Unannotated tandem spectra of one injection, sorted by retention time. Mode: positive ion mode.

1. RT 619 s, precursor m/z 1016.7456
- large (25-100%): 1016.7349 87.0423 1015.2074 995.1814 795.5487 679.4593
- medium (5-25%): 117.0920 233.1728 853.5786 969.6688

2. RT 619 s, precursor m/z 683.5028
- large (25-100%): 679.4603 663.4585 117.0914 186.1245 467.3101 447.2926 505.3365 438.2889 305.8714 365.1352

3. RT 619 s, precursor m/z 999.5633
- large (25-100%): 337.1045
- medium (5-25%): 338.1070 685.4339 686.4253 687.4510
- small (0-5%): 339.1064 997.6830 337.0238 291.3041 189.0537

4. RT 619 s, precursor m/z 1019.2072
- large (25-100%): 1019.2122
- medium (5-25%): 1017.6843 1016.7299 1016.2291 1017.2380 1015.7166 1015.2108
- small (0-5%): 1017.5955 795.5472 621.4216

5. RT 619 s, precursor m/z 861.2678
- large (25-100%): 861.2646
- medium (5-25%): 859.2750 859.6082 858.9293 803.2227 857.5756 795.5366 467.3104 858.5994 175.1352

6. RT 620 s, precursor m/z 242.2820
- large (25-100%): 242.2839
- medium (5-25%): 172.9833 106.0389 175.9607 161.9663
- small (0-5%): 202.9963

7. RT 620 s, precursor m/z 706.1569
- large (25-100%): 365.1374 706.1515 686.8001 687.1362 687.4726 366.1404
- medium (5-25%): 704.4753 687.8106 703.8274 704.1650

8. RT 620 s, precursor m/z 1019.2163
- large (25-100%): 1019.2098
- medium (5-25%): 1017.6856 1016.7298 1016.2317 1017.2300 1015.7101
- small (0-5%): 679.4663 1015.2093 563.3814 1014.7646

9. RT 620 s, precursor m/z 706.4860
- large (25-100%): 365.1379 706.4805 687.1355 686.8040 366.1339
- medium (5-25%): 687.4791 704.4783 704.8132 117.0906 704.1595

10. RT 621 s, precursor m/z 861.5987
- large (25-100%): 861.5981 859.6151
- medium (5-25%): 859.2757 858.5988 859.9585 859.7189 853.5602 860.0620 802.5453 642.4303

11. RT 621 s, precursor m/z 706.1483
- large (25-100%): 706.1487 365.1362 686.8049
- medium (5-25%): 687.4707 687.1404 704.4915 366.1398 703.8223 704.1475 305.8754

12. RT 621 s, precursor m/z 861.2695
- large (25-100%): 861.2632
- medium (5-25%): 859.2722 859.6047 175.1331 438.3013 858.3083 467.3112 117.0916 554.3738 641.4301

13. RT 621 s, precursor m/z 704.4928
- large (25-100%): 365.1369 686.8057
- medium (5-25%): 687.1428 117.0904 366.1349 215.1410 701.9809 351.2155 285.8571 621.4247

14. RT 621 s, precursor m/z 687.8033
- large (25-100%): 685.4370 687.8060
- medium (5-25%): 686.1192 679.4605 267.1767 685.1561 505.3375 467.3126 621.4218 685.8204

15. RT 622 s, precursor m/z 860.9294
- large (25-100%): 860.9297
- medium (5-25%): 859.2763 857.5767 854.5883 351.2242 679.4625 157.1030 853.5831 803.2288 858.9299

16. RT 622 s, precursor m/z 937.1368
- large (25-100%): 937.1442 935.1780 934.6608
- medium (5-25%): 934.1743 157.1235 934.7472 933.8695 933.6471 487.3283 934.3589

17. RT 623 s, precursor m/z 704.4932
- large (25-100%): 365.1368
- medium (5-25%): 87.0452 117.0928 687.1383 686.8044 175.1318 81.0312 316.2083 99.0786 331.2279

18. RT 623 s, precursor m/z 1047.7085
- large (25-100%): 1044.7266 1019.2141 1045.2622 87.0436 1023.6989 1045.7449 1024.1886 853.5918 1018.7052 1045.6440

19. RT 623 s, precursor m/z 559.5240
- large (25-100%): 559.5211
- medium (5-25%): 557.4573 557.3684
- small (0-5%): 87.0434 457.2859 80.9470 511.0959 81.0310 539.4072 476.2448

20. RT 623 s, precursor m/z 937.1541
- large (25-100%): 937.1446 934.6644
- medium (5-25%): 935.1691 934.1570 157.1268 913.6277 934.3198 935.0465 914.1576 934.7937

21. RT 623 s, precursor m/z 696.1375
- large (25-100%): 696.1350 692.4641
- medium (5-25%): 337.1053 226.9510 387.2413 409.2744 87.0417 692.5144 186.1206 215.1712

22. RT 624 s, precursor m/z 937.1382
- large (25-100%): 937.1403
- medium (5-25%): 934.6650 934.1733 935.1649 914.1613 933.6826 861.2627 861.6031 879.9436 901.6174

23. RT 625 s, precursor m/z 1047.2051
- large (25-100%): 1047.2104
- medium (5-25%): 1044.2311 1044.7219 1045.2329 87.0443 1024.7100 1024.1906
- small (0-5%): 1018.7027 1045.4612 796.5505

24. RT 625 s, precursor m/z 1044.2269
- large (25-100%): 1044.2328 1024.1987 1024.7108 1023.7105 203.1323 735.4958 1041.7219
- medium (5-25%): 177.1020 961.1712 1023.5912

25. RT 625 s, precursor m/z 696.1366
- large (25-100%): 696.1362 559.5123 87.0451 693.4627 560.5197
- medium (5-25%): 337.1037 267.1782 316.6979 186.1230 621.4389

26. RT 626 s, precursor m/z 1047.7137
- large (25-100%): 1047.7225 1044.2284
- medium (5-25%): 1045.2372 1044.7289 1045.7347 1024.2135 1023.6901
- small (0-5%): 87.0421 233.1713 1044.3188

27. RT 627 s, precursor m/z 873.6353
- large (25-100%): 559.5160 560.5199
- medium (5-25%): 870.6126 337.1074 872.0967
- small (0-5%): 117.0930 871.6197 869.6371 869.7413 559.4324

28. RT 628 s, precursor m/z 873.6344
- large (25-100%): 559.5186 560.5218
- medium (5-25%): 87.0449 337.1011 561.5204 870.6211 871.1108
- small (0-5%): 850.0742 870.5704 870.1087

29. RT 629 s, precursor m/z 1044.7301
- large (25-100%): 1044.7244 87.0434 1023.6906 1042.7579 1024.2190
- medium (5-25%): 117.0932 1024.6909 737.4945 853.6008 1042.2610

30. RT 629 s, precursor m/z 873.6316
- large (25-100%): 559.5166 560.5189
- medium (5-25%): 561.5149 870.5997 786.5401 87.0446
- small (0-5%): 870.1109 869.6185 850.5737 822.2075

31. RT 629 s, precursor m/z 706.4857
- large (25-100%): 706.4847
- medium (5-25%): 704.8292 365.1345 704.4980 87.0439 704.1500 703.8161
- small (0-5%): 117.0895 447.2931 409.2644

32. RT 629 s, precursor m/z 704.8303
- large (25-100%): 365.1358 679.4575 117.0925 87.0437 81.0297 621.4225
- medium (5-25%): 247.8281 505.3281 409.2671 305.8759

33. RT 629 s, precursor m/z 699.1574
- large (25-100%): 87.0442 696.4709 559.5123 505.3428 496.3275 273.1906 560.5184 409.2679 447.2900 81.0300

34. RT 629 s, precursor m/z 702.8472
- large (25-100%): 365.1377 467.3011 117.0909 389.2493 244.1682 621.4191 305.8705 699.9689 447.2905 87.0435

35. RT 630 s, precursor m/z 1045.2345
- large (25-100%): 1045.2322 1024.1996
- medium (5-25%): 87.0441 203.1274 1043.2722 157.1206 853.5822 505.3411 680.4431 563.3781

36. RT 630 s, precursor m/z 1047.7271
- large (25-100%): 1047.7196
- medium (5-25%): 1044.7292 1044.2273 1045.7491 1045.2314
- small (0-5%): 87.0452 795.5430 563.3808 1024.2076 621.4208

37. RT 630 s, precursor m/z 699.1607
- large (25-100%): 247.8353 157.1240 389.2543 117.0902 87.0435 563.3737 583.4064 267.1816 695.9656 447.2959

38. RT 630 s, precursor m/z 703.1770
- large (25-100%): 365.1356 447.2918 699.4817 679.4514 438.2875 87.0432 117.0915 389.2490 505.3369 233.1761

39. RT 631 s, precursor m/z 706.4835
- large (25-100%): 706.4843
- medium (5-25%): 704.4951 704.8329 365.1382 704.1486
- small (0-5%): 703.8155 117.0897 621.4169 99.0801 175.1322

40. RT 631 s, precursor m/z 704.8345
- large (25-100%): 365.1343 704.8359 447.2916 679.4641 117.0925 87.0440 409.2658 621.4147 215.1448 175.1327

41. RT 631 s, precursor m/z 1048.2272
- large (25-100%): 1048.2249 1046.7029
- medium (5-25%): 1045.7399 1044.7263 1045.2423 1046.2625 87.0434
- small (0-5%): 1044.2268 737.5029 1024.1946

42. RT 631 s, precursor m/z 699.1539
- large (25-100%): 117.0888 325.2253 215.1464 87.0429 679.4531 438.2903 186.1240 267.1772 409.2791 467.3109

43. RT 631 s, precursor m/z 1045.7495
- large (25-100%): 1045.7526 1044.2314 87.0435 1024.2075 795.5359 911.6373 853.5920 1027.7188 1042.2598 854.5962

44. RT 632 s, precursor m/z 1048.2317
- large (25-100%): 1048.2307 1046.7035
- medium (5-25%): 1045.2472 1045.7545 1044.7277 1046.2499
- small (0-5%): 1044.2385 1024.2222 679.4534 737.4974

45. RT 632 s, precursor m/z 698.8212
- large (25-100%): 505.3336 233.1733 99.0794 679.4546 695.4748 696.4681 696.1361 117.0923 267.1804 559.5140

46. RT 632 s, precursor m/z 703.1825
- large (25-100%): 679.4622 365.1393 467.3114 87.0438 81.0310 117.0906 325.2180 505.3335 267.1763 305.8708

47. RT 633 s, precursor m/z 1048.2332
- large (25-100%): 1048.2316
- medium (5-25%): 1046.7073 1045.2523 1045.7600 1046.2621 1044.7329
- small (0-5%): 87.0435 1044.2225 1023.7035 1024.7023

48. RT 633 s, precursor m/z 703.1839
- large (25-100%): 621.4173 117.0903 467.3052 81.0319 305.8768 447.2950 679.4609 365.1319 438.7876 244.1687

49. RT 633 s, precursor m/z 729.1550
- large (25-100%): 685.4360 706.4821 706.1458 686.4408 727.4760 706.8207 707.1508 687.4479
- medium (5-25%): 725.5020 707.4884

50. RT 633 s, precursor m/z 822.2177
- large (25-100%): 822.2160 820.5729 820.2322 819.9044 87.0432
- medium (5-25%): 819.5934 802.8853 803.5626 475.2812 776.4151

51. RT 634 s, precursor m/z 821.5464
- large (25-100%): 821.5508 819.9010
- medium (5-25%): 818.5876 818.9185 87.0444 803.2193 818.0719 277.1714 802.8716 819.0822

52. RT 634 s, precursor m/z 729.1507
- large (25-100%): 685.4361 706.1498 706.4802 706.8206 686.4423 727.4759 725.4891
- medium (5-25%): 725.8204 707.1566 687.4424

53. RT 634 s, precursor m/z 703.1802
- large (25-100%): 505.3401 117.0898 365.1355 447.2874 99.0784 389.2535 679.4645 325.2211 380.2474 363.9169

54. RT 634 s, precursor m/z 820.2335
- large (25-100%): 820.2276 816.5584 818.5897 816.0691 734.0101 81.0309 203.1287 87.0416 817.2599 356.2030

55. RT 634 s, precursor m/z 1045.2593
- large (25-100%): 1045.2578 737.5029 87.0410 795.5460 969.6728 911.6295 99.0791 389.2495 1042.7740 1024.7130

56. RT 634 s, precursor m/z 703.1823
- large (25-100%): 365.1335 117.0894 305.8727 267.1749 175.1319 409.2681 679.4545 363.9138 467.3028 186.1238

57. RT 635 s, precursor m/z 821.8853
- large (25-100%): 821.8784 820.2333
- medium (5-25%): 819.8987 818.5760 87.0436 803.2063 200.1215 706.1674 802.8817 115.0745

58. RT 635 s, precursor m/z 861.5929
- large (25-100%): 861.5937
- medium (5-25%): 859.9322 859.2659 859.6082 337.1084 117.0909 795.5392 853.5927 467.3093 525.3568

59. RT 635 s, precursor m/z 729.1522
- large (25-100%): 706.4850 685.4313 706.1481 727.4696 706.8134 725.4829 686.4354 725.8211
- medium (5-25%): 707.1474 726.1566

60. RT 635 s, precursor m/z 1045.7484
- large (25-100%): 1045.7526 679.4507 795.5485 447.2910
- medium (5-25%): 737.5035 87.0438 853.5805 680.4695 621.4280 505.3268

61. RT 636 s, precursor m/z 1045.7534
- large (25-100%): 1045.7502
- medium (5-25%): 679.4504 911.6312 795.5480 621.4196 87.0435 1044.2371 853.5886 505.3353 796.5421

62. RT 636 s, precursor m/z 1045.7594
- large (25-100%): 1045.7573 1044.2307 737.5123
- medium (5-25%): 679.4506 621.4103 853.5991 795.5494 854.5897 563.3838 911.6218

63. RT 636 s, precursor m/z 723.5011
- large (25-100%): 685.4320 706.4848
- medium (5-25%): 706.1520 723.5030 686.4329 87.0425 721.5048 706.8137 356.2152 117.0931

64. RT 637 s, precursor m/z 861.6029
- large (25-100%): 861.6010 859.6090
- medium (5-25%): 859.2746 859.9582 447.2970 583.8924 853.5984 802.8890
- small (0-5%): 438.2873 496.8390

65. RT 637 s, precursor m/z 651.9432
- large (25-100%): 337.1029
- medium (5-25%): 338.1083 651.9434 648.4371 649.4308
- small (0-5%): 650.4202 438.2730 339.1099 648.0859 588.5411

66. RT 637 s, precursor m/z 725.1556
- large (25-100%): 725.1558 685.4371 706.1518 723.5024 706.4857
- medium (5-25%): 686.4414 723.1681 706.8181 707.1601 87.0461

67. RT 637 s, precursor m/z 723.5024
- large (25-100%): 685.4330 87.0438 723.5002 721.5084
- medium (5-25%): 686.4371 233.1717 706.1597 720.4361 706.5027 706.8115

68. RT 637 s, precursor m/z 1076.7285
- large (25-100%): 1076.7338 1074.2548
- medium (5-25%): 1047.7347 1073.7611 87.0450 861.2795 1048.7256 1048.2157 1073.2305 1047.2040

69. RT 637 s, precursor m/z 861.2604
- large (25-100%): 861.2644
- medium (5-25%): 859.6158 467.3041 859.2653
- small (0-5%): 438.2931 859.5619 853.5750 858.6459 505.3320 795.5565

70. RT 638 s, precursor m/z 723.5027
- large (25-100%): 685.4484 686.4427 87.0443 723.5063 229.1420 117.0936 706.5067 720.9982 721.5811
- medium (5-25%): 200.1206

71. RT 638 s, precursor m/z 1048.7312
- large (25-100%): 1048.7346
- medium (5-25%): 1047.2065 1045.2571 1045.7611 1046.6990 1046.2433
- small (0-5%): 621.4185 737.5101 1024.2014 853.5955

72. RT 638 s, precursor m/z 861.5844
- large (25-100%): 859.6200 859.2775 859.9503 505.3378 496.8288 853.5884 99.0796 467.3098
- medium (5-25%): 409.2676 583.4018

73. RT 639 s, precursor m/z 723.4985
- large (25-100%): 723.5002 685.4387 87.0434 721.5109 686.4399
- medium (5-25%): 229.1445 200.1208 101.0935 706.1454 287.1882

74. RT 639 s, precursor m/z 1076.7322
- large (25-100%): 1076.7356
- medium (5-25%): 1073.7809 1074.2438 87.0433 1073.2423 1074.7522 706.4611 203.1320 1048.2408 1073.0015

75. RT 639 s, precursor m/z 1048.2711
- large (25-100%): 1045.7622 1046.6965 1045.2427 1046.2518 563.3891 87.0440 679.4570 1044.7402
- medium (5-25%): 447.2964 854.5932

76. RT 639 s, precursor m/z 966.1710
- large (25-100%): 966.1566 964.1792
- medium (5-25%): 963.1987 226.9544 961.1484 962.1949 961.6636 963.6893 942.6610 157.1230

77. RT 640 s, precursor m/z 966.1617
- large (25-100%): 966.1521 963.1835 963.6841 157.1216
- medium (5-25%): 99.0826 961.6631 623.9226 662.6276 914.1594 932.1533

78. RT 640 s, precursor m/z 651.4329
- large (25-100%): 337.1052
- medium (5-25%): 651.4396 338.1056 648.4379
- small (0-5%): 648.0832 339.1177 81.0324 648.7757 342.2237 647.4362

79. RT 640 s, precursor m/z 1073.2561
- large (25-100%): 1073.2450 1053.2104 1071.6909 87.0449 1071.2963 861.2694 1052.7107 157.1222 203.1305 797.5656

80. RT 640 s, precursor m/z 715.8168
- large (25-100%): 715.8159 87.0437 713.8360 365.1457 714.1689 117.0932 612.7887 712.4874
- medium (5-25%): 175.1353 708.8219

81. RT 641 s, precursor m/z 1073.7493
- large (25-100%): 1073.7463 87.0433 203.1267 1052.7515
- medium (5-25%): 319.2135 1053.2042 226.1166 341.2018 1071.8804 1071.7750

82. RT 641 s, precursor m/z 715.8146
- large (25-100%): 715.8185 712.4784 258.1650
- medium (5-25%): 117.0905 714.1671 267.8515 603.9176 163.0020 247.1183 233.1722

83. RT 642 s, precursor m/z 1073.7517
- large (25-100%): 1053.7269 87.0439 1053.2502 1070.7693 1068.1464 822.2322 989.6729 912.6560 1071.2686 1048.2761

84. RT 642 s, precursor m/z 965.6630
- large (25-100%): 965.6605 963.6914 963.1851
- medium (5-25%): 337.1074 961.1469 961.6736 922.6188 81.0320 963.7940 961.9421

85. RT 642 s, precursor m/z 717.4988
- large (25-100%): 715.8195 715.4827 715.6066
- medium (5-25%): 99.0812 175.1353 87.0453 247.1594 715.6816 158.9644 248.1687

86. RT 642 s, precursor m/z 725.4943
- large (25-100%): 725.4917
- medium (5-25%): 723.8390 723.4951 685.4310 723.1650 87.0438 200.1204 706.4738 686.4478 706.1464

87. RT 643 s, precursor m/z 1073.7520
- large (25-100%): 1053.2140 87.0439 1052.7212 1071.2841 200.1208 821.5593 365.1307 400.2391 1034.1002 680.4679

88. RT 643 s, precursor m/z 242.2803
- large (25-100%): 242.2820
- medium (5-25%): 175.0108
- small (0-5%): 106.9536 85.0999

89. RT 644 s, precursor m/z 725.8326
- large (25-100%): 725.8288
- medium (5-25%): 685.4320 723.8366 724.1797 723.1724 723.4991 686.4361 87.0429 200.1247
- small (0-5%): 505.3405

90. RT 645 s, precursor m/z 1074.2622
- large (25-100%): 1074.2709 87.0447 203.1235 1052.7422 262.1752 1053.2335 175.1271 734.0017
- medium (5-25%): 738.5071 533.3227

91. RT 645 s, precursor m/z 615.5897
- large (25-100%): 612.4041 87.0437 573.3492 611.8867 613.4220 226.9471 613.3392 480.9704 612.9377 612.7684

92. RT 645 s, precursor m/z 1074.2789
- large (25-100%): 1074.2686 87.0454
- medium (5-25%): 313.2035 1052.7183 737.5028 1054.2147 1072.2928 1069.7015 81.0303 969.6676

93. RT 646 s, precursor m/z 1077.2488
- large (25-100%): 1077.2413 1075.7305
- medium (5-25%): 1073.7393 1074.2699 87.0428 1074.7725 1052.7208 1073.2419 1075.2524
- small (0-5%): 1053.2297

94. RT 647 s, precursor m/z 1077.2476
- large (25-100%): 1077.2483 1075.7240
- medium (5-25%): 1074.2645 1074.7590 1073.7510 1075.2693 1073.2365 1053.2220 563.3664
- small (0-5%): 87.0426

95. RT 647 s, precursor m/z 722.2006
- large (25-100%): 117.0917 685.4314 175.1346 186.1253 87.0454 267.1755 447.2886 467.3105 619.3951 438.7995

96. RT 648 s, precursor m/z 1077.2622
- large (25-100%): 1077.2534 1075.7216
- medium (5-25%): 1074.2654 1074.7736 1075.2699 1073.7476
- small (0-5%): 621.4163 1073.2479 1075.6222 969.7021

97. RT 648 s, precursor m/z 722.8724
- large (25-100%): 685.4364 175.1342 117.0921 247.8304 101.0952 505.3389 438.7943 87.0437 305.8763 621.4163

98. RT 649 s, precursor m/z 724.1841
- large (25-100%): 724.1826 305.8745 175.1348 267.1786 685.4376 117.0914 325.2213
- medium (5-25%): 679.4660 721.5182 101.0952

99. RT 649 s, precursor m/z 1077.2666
- large (25-100%): 1077.2605
- medium (5-25%): 1075.7323 1074.7659 1074.2684 1075.2750
- small (0-5%): 1073.7678 87.0448 969.6922 853.6061 738.5004

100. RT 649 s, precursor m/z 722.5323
- large (25-100%): 87.0454 685.4429 679.4631 447.2989 621.4193 467.3083 438.2935 305.8748 157.1039 175.1348

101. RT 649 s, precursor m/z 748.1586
- large (25-100%): 725.8403 726.1751 725.5032 744.8454 744.5091
- medium (5-25%): 745.5289 745.6078 725.1651 745.8423 744.1472

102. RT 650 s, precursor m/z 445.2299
- large (25-100%): 443.3329 399.2307 443.2859 341.1957 389.1751
- medium (5-25%): 101.0716 259.0402 400.2934 241.1237 378.9841

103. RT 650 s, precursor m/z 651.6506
- large (25-100%): 337.1060
- medium (5-25%): 338.1135 648.4353
- small (0-5%): 648.0997 278.9339 648.7744 648.6519 649.4113 261.1655 574.3984

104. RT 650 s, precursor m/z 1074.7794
- large (25-100%): 1074.7695 1073.2396 879.9036 1072.2979 447.2925 737.4987 175.1317
- medium (5-25%): 389.2569 534.9960 911.6307

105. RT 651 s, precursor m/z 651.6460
- large (25-100%): 337.1020 648.4375 338.1079
- medium (5-25%): 649.4314
- small (0-5%): 337.0188 649.5561 226.9468 435.2776 636.1328 335.2014

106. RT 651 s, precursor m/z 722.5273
- large (25-100%): 117.0903 467.3094 438.2827 563.3749 175.1310 685.4357 621.4180 679.4498 99.0790 389.2463

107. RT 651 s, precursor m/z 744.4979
- large (25-100%): 744.4888 725.4946 726.1664 725.8371 742.5146 726.4974
- medium (5-25%): 742.8423 741.9751 740.8310 87.0429

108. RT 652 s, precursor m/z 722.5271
- large (25-100%): 679.4561 685.4307 233.1749 117.0903 305.8745 389.2491 438.2843 496.3289 563.3739 380.2468

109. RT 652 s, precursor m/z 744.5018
- large (25-100%): 744.5080 725.5015 725.8386
- medium (5-25%): 742.5298 726.5037 742.8461 726.1699 81.0309 87.0445 741.5140

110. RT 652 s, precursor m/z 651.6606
- large (25-100%): 337.1060
- medium (5-25%): 338.1102 648.4377 651.6594
- small (0-5%): 648.1122 339.1078 648.4936 649.4283 311.3163 336.7288

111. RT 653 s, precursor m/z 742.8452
- large (25-100%): 725.8414 742.8552 117.0919 725.4956 87.0458 175.1358 726.1812 200.1226 740.5460 739.5941

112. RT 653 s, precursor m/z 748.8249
- large (25-100%): 725.5053 726.1665 725.8438 745.1726 745.5175
- medium (5-25%): 744.8383 615.5780 726.5061 726.8311 745.8550

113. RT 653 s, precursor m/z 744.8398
- large (25-100%): 744.8354 725.8393 725.4950 742.5073 726.1660 87.0434
- medium (5-25%): 726.4980 743.1871 742.8373 726.8416

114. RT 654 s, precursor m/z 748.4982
- large (25-100%): 744.8358 725.8353 745.1779 725.4968 744.5029 726.1730 726.5200
- medium (5-25%): 726.8470 615.5795 745.5074

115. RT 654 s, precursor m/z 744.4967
- large (25-100%): 744.4987 725.4961 742.5090 725.8307
- medium (5-25%): 726.1706 742.8461 87.0440 726.4911 229.1427 742.0139

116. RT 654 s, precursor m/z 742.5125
- large (25-100%): 725.4993 87.0429 742.5207 200.1192 203.1291 81.0313 423.2673 313.2020 402.0841 725.8248

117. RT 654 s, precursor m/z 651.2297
- large (25-100%): 337.1043
- medium (5-25%): 338.1081 648.4363 648.0936
- small (0-5%): 438.2841 649.4336 647.4228 648.3574 649.5326 339.1122

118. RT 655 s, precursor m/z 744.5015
- large (25-100%): 744.4992 725.8312 725.4999
- medium (5-25%): 726.1724 87.0438 742.5140 742.8466 741.8634 99.0813 726.4988

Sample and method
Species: Homo sapiens
Instrument: maXis
Material: feces
Study: Danone fermentation study
Accession: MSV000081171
